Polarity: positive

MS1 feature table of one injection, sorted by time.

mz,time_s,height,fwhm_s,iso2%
700.384,646,5.3e0,5,-
595.304,646,1.3e1,4,-
126.966,646,9.1e0,6,-
468.314,646,8.1e0,7,-
293.213,646,6.1e0,5,-
113.019,647,1.3e1,4,-
101.010,647,5.1e0,6,-
159.969,647,1.2e1,5,-
110.518,647,6.1e0,2,-
578.279,648,8.1e0,3,-
147.972,648,7.2e0,6,-
128.952,648,3.3e1,7,-
138.973,648,7.2e0,3,-
114.019,648,5.1e0,4,-
156.995,649,1.4e1,7,-
154.993,650,2.8e1,4,-
577.272,650,2.3e1,6,-
113.015,650,1.8e1,11,-
178.989,650,5.1e0,4,-
596.311,650,5.1e0,7,-
186.962,651,4.6e1,4,-
477.285,651,2.6e1,4,-
492.279,651,1.5e1,4,-
130.004,651,7.1e0,4,-
184.988,651,3.5e1,12,-
112.955,651,1.0e1,4,-
144.986,651,5.5e0,4,-
239.888,651,5.1e0,5,-
139.989,652,3.8e1,11,-
278.223,652,3.4e1,9,-
111.522,652,2.9e1,31,-
137.970,652,8.1e0,6,-
102.094,653,8.1e0,3,-
100.013,653,1.3e1,8,-
158.002,654,1.8e1,5,-
117.963,654,1.1e1,3,-
165.993,654,9.1e0,3,-
101.510,655,5.1e0,4,-
111.988,655,1.9e1,11,-
111.983,656,2.1e1,5,-
159.974,656,1.3e1,7,-
125.966,656,8.1e0,7,-
144.988,657,8.1e0,4,-
142.965,657,7.1e0,4,-
487.249,657,4.1e1,6,-
143.962,657,2.9e1,15,-
527.240,657,1.7e1,6,-
300.987,657,9.1e0,8,-
101.063,658,7.1e0,5,-
110.526,659,5.1e0,4,-
140.997,659,2.0e1,7,-
558.171,660,2.8e1,5,-
145.952,660,1.6e1,4,-
467.116,660,1.0e1,5,-
126.973,660,6.1e0,4,-
256.914,660,6.1e0,5,-
111.521,661,2.9e1,4,-
130.967,661,3.2e1,8,-
158.010,662,1.1e1,3,-
160.979,662,4.1e0,5,-
241.891,663,3.8e1,5,-
558.182,663,2.4e1,4,-
113.016,663,1.6e1,3,-
128.957,664,3.9e1,10,-
559.172,664,2.0e1,4,-
488.240,664,1.3e1,5,-
259.218,664,6.1e0,4,-
527.242,665,1.7e1,10,-
506.256,665,1.7e1,3,-
159.963,665,9.1e0,4,-
145.957,665,1.2e1,5,-
101.075,665,7.1e0,6,-
632.201,666,3.0e1,3,-
638.212,666,1.1e1,3,-
111.984,667,1.6e1,7,-
117.963,667,1.3e1,3,-
184.989,668,3.3e1,8,-
288.637,668,1.8e1,5,-
522.134,668,7.1e0,4,-
453.259,669,8.8e0,5,-
279.234,669,5.1e0,4,-
634.215,669,1.2e1,4,-
171.983,669,5.9e0,4,-
505.260,670,4.1e1,6,-
114.970,671,1.2e1,4,-
241.888,671,3.4e1,20,-
452.247,671,2.3e1,3,-
412.213,671,2.2e1,7,-
114.019,671,5.1e0,5,-
337.276,672,3.7e1,13,-
334.249,672,3.3e1,3,-
632.201,672,2.7e1,7,-
157.000,672,1.1e1,6,-
156.970,672,9.0e0,8,-
141.000,672,1.4e1,2,-
167.986,672,6.1e0,3,-
125.962,672,5.1e0,5,-
182.981,673,3.1e1,8,-
111.520,673,2.3e1,8,-
354.273,673,2.0e1,4,-
562.279,673,6.1e0,5,-
126.973,674,7.1e0,12,-
304.974,674,7.1e0,4,-
113.020,675,2.1e1,10,-
532.358,675,1.5e1,5,-
229.052,675,1.4e1,6,-
117.964,675,1.3e1,4,-
335.179,675,8.5e0,5,-
263.238,675,9.8e0,3,-
142.991,675,7.7e0,4,-
130.968,676,3.8e1,13,-
337.280,676,4.1e1,12,-
115.963,676,1.9e1,4,-
112.518,676,1.7e1,6,-
338.290,676,1.3e1,8,-
112.955,676,7.2e0,6,-
143.966,677,3.1e1,9,-
560.184,677,2.5e1,7,-
100.013,677,9.1e0,12,-
1010.545,677,8.1e0,5,-
1065.476,677,8.1e0,6,-
101.510,677,7.1e0,4,-
535.205,677,5.1e0,5,-
114.974,678,7.1e0,6,-
184.987,679,4.1e1,3,-
156.991,679,1.0e1,5,-
186.963,679,4.0e1,7,-
507.279,679,3.9e1,15,-
471.154,679,1.8e1,6,-
470.251,679,1.6e1,6,-
260.218,679,9.5e0,5,-
111.986,680,1.8e1,3,-
303.892,680,1.1e1,4,-
410.198,680,1.0e1,6,-
127.971,680,5.1e0,9,-
158.010,680,1.1e1,4,-
102.034,680,6.8e0,5,-
452.250,681,3.1e1,4,-
259.209,681,1.6e1,4,-
243.893,681,1.6e1,3,-
522.100,681,7.7e0,5,-
143.962,681,2.8e1,10,-
563.208,681,1.8e1,7,-
145.951,681,1.5e1,4,-
245.881,681,1.0e1,6,-
140.964,681,8.2e0,3,-
480.297,682,3.9e1,4,-
580.302,682,2.9e1,9,-
494.335,682,1.1e1,4,-
527.239,682,1.6e1,5,-
125.971,682,7.4e0,5,-
366.322,682,7.1e0,6,-
163.988,682,7.1e0,9,-
128.955,683,3.8e1,37,-
634.197,683,1.6e1,5,-
142.964,683,9.1e0,8,-
109.518,683,5.1e0,5,-
113.516,683,5.1e0,4,-
184.991,683,3.2e1,10,-
633.212,684,3.4e1,7,-
412.211,684,2.1e1,3,-
532.349,684,1.1e1,4,-
199.986,684,5.3e0,11,-
279.123,684,5.1e0,9,-
278.629,684,1.4e1,6,-
473.169,684,9.1e0,3,-
334.163,684,7.1e0,5,-
452.241,685,3.1e1,4,-
632.197,685,2.6e1,10,-
561.172,685,2.2e1,6,-
498.338,685,7.1e0,6,-
546.799,685,7.0e0,4,-
102.127,685,5.1e0,6,-
531.233,685,5.1e0,4,-
287.633,685,2.3e1,3,-
355.288,685,7.1e0,4,-
563.200,686,1.4e1,3,-
620.270,686,1.3e1,6,-
138.982,686,1.0e1,4,-
601.282,686,8.1e0,7,-
643.149,686,5.1e0,4,-
288.631,686,2.2e1,4,-
142.994,687,1.3e1,7,-
453.261,687,1.1e1,7,-
110.521,687,7.1e0,6,-
139.991,688,4.6e1,35,-
261.227,688,3.4e1,9,-
286.129,688,1.6e1,3,-
287.140,688,1.5e1,6,-
573.257,688,9.1e0,7,-
401.296,688,7.1e0,6,-
597.306,689,3.5e1,5,-
637.185,689,2.2e1,4,-
111.981,689,1.7e1,13,-
286.626,689,5.1e0,4,-
546.380,689,1.9e1,4,-
471.174,689,1.4e1,3,-
471.238,689,9.2e0,6,-
263.240,689,6.1e0,5,-
354.283,690,3.2e1,6,-
568.224,690,2.5e1,4,-
165.988,690,1.7e1,3,-
143.966,691,3.5e1,6,-
532.360,691,2.5e1,7,-
130.010,691,6.1e0,5,-
355.281,691,9.1e0,6,-
243.210,691,8.1e0,4,-
114.016,691,5.1e0,5,-
112.961,692,1.0e1,3,-
101.510,692,7.1e0,5,-
137.969,693,9.1e0,7,-
114.978,693,5.1e0,4,-
113.014,693,2.1e1,9,-
521.881,693,6.1e0,4,-
101.968,693,5.1e0,5,-
287.634,694,1.5e1,12,-
169.980,694,1.4e1,7,-
482.329,694,1.0e1,6,-
559.178,694,1.1e1,8,-
115.966,695,2.3e1,9,-
184.986,695,3.7e1,4,-
101.011,695,5.1e0,3,-
333.244,696,4.7e1,4,-
101.074,696,1.0e1,6,-
336.266,697,2.9e1,4,-
633.205,697,1.3e1,5,-
469.240,697,3.9e1,7,-
143.963,697,2.7e1,4,-
159.972,697,9.1e0,5,-
145.930,697,8.1e0,10,-
110.020,698,4.7e1,192,-
140.997,698,2.6e1,4,-
563.180,698,7.1e0,4,-
452.244,698,2.0e1,6,-
156.990,698,1.0e1,5,-
529.271,698,8.1e0,5,-
139.994,699,4.3e1,5,-
117.966,699,8.1e0,3,-
287.133,699,7.1e0,7,-
184.991,699,3.5e1,4,-
144.986,699,1.0e1,4,-
303.882,699,6.3e0,4,-
529.271,700,8.1e0,5,-
410.198,700,5.1e0,4,-
337.283,700,3.6e1,5,-
241.890,701,3.2e1,7,-
489.272,701,3.1e1,2,-
412.221,701,1.6e1,3,-
169.984,701,1.1e1,4,-
101.069,701,8.1e0,5,-
110.519,701,5.1e0,4,-
130.969,701,3.4e1,28,-
154.990,701,1.9e1,4,-
243.888,702,1.8e1,4,-
354.286,702,1.5e1,4,-
144.981,702,7.1e0,3,-
130.007,702,6.1e0,4,-
280.234,703,1.7e1,3,-
568.223,703,1.2e1,5,-
112.968,704,1.1e1,7,-
111.984,704,1.3e1,5,-
125.969,704,9.8e0,3,-
101.509,704,7.1e0,9,-
433.249,705,2.4e1,6,-
497.339,705,1.9e1,5,-
184.990,706,4.2e1,4,-
111.524,706,2.9e1,10,-
245.891,706,6.1e0,4,-
101.070,706,9.1e0,6,-
154.995,707,2.4e1,5,-
117.963,707,1.4e1,7,-
478.307,707,9.1e0,6,-
101.507,707,7.1e0,4,-
523.298,707,1.5e1,6,-
100.013,707,1.3e1,21,-
140.956,707,1.1e1,5,-
337.279,708,3.6e1,7,-
130.972,708,3.0e1,8,-
137.969,708,1.2e1,10,-
149.956,708,9.1e0,3,-
110.523,708,8.1e0,18,-
101.010,708,5.1e0,8,-
165.988,709,1.7e1,7,-
243.893,709,1.7e1,6,-
109.024,710,6.1e0,3,-
433.241,710,3.3e1,11,-
145.961,710,1.3e1,3,-
163.989,710,8.1e0,5,-
241.889,711,3.1e1,4,-
572.448,711,2.9e1,11,-
279.236,711,4.2e1,8,-
586.452,711,1.0e1,8,-
145.930,712,7.4e0,8,-
111.522,712,4.2e1,51,-
113.019,712,2.5e1,15,-
201.016,712,7.1e0,4,-
511.383,713,1.0e1,5,-
137.977,713,9.6e0,6,-
158.003,713,9.5e0,5,-
498.405,714,4.2e1,6,-
533.371,714,2.2e1,11,-
153.006,714,9.1e0,5,-
313.242,714,4.2e1,6,-
467.360,714,2.9e1,10,-
243.889,714,2.2e1,3,-
460.335,715,5.1e0,4,-
100.014,715,1.3e1,14,-
482.429,715,5.1e0,6,-
291.258,716,4.5e1,6,-
352.320,716,2.5e1,3,-
223.991,716,1.8e1,7,-
616.468,716,1.1e1,4,-
143.965,716,3.3e1,5,-
101.508,716,1.1e1,3,-
555.411,716,8.1e0,6,-
446.324,717,2.7e1,4,-
322.303,717,2.1e1,11,-
125.967,717,9.1e0,4,-
149.956,717,7.1e0,4,-
579.294,717,3.3e1,5,-
367.327,717,2.3e1,6,-
256.927,717,7.8e0,4,-
114.975,717,7.1e0,4,-
111.987,718,1.5e1,4,-
113.017,718,2.5e1,17,-
503.379,718,1.0e1,5,-
358.282,719,2.1e1,4,-
114.020,719,1.1e1,5,-
169.982,719,1.1e1,3,-
423.341,719,3.9e1,3,-
156.989,719,1.3e1,6,-
128.954,720,2.9e1,13,-
101.510,720,8.1e0,4,-
112.522,721,2.7e1,7,-
620.440,721,1.7e1,3,-
101.071,721,9.1e0,5,-
459.344,721,2.8e1,5,-
115.965,721,2.6e1,6,-
542.436,721,1.5e1,5,-
371.286,722,3.8e1,4,-
241.894,722,3.0e1,12,-
111.984,722,1.6e1,9,-
153.966,722,1.0e1,4,-
101.011,722,1.0e1,7,-
140.956,723,1.3e1,7,-
577.397,723,1.0e1,5,-
349.305,724,3.0e1,8,-
156.986,724,1.1e1,4,-
616.454,724,6.1e0,8,-
184.989,724,4.5e1,14,-
100.010,724,1.6e1,4,-
143.962,725,3.3e1,7,-
621.427,725,9.1e0,7,-
241.885,725,3.6e1,5,-
112.519,725,2.4e1,13,-
109.021,725,7.1e0,2,-
130.006,725,6.1e0,8,-
441.372,726,2.3e1,4,-
434.246,726,1.2e1,4,-
337.295,726,1.0e1,4,-
125.969,726,9.1e0,5,-
468.388,726,2.9e1,5,-
390.170,726,5.1e0,4,-
158.006,727,1.9e1,6,-
186.958,727,4.5e1,5,-
523.366,727,4.4e1,5,-
485.395,727,2.2e1,8,-
138.980,727,1.3e1,7,-
178.991,727,9.1e0,9,-
101.507,727,8.1e0,10,-
579.301,728,2.2e1,6,-
243.893,729,2.0e1,4,-
102.126,729,8.2e0,5,-
481.380,729,5.1e0,4,-
416.312,729,1.9e1,4,-
493.336,729,1.3e1,3,-
137.969,730,1.3e1,4,-
297.145,730,1.0e1,3,-
275.131,730,4.6e0,3,-
158.000,730,1.7e1,3,-
467.367,730,1.5e1,4,-
114.015,730,8.1e0,6,-
113.966,731,4.1e1,4,-
115.967,731,2.7e1,14,-
459.335,731,2.3e1,4,-
358.275,731,1.7e1,3,-
396.341,731,4.6e1,9,-
223.991,731,1.7e1,3,-
125.976,731,1.4e1,4,-
146.977,731,8.1e0,2,-
130.975,732,1.9e1,4,-
112.967,732,1.1e1,4,-
165.988,732,2.2e1,11,-
145.961,732,1.8e1,9,-
371.285,733,3.4e1,5,-
110.519,733,8.1e0,3,-
117.962,733,1.6e1,4,-
124.961,734,1.1e1,3,-
282.913,734,9.1e0,5,-
142.959,734,6.1e0,4,-
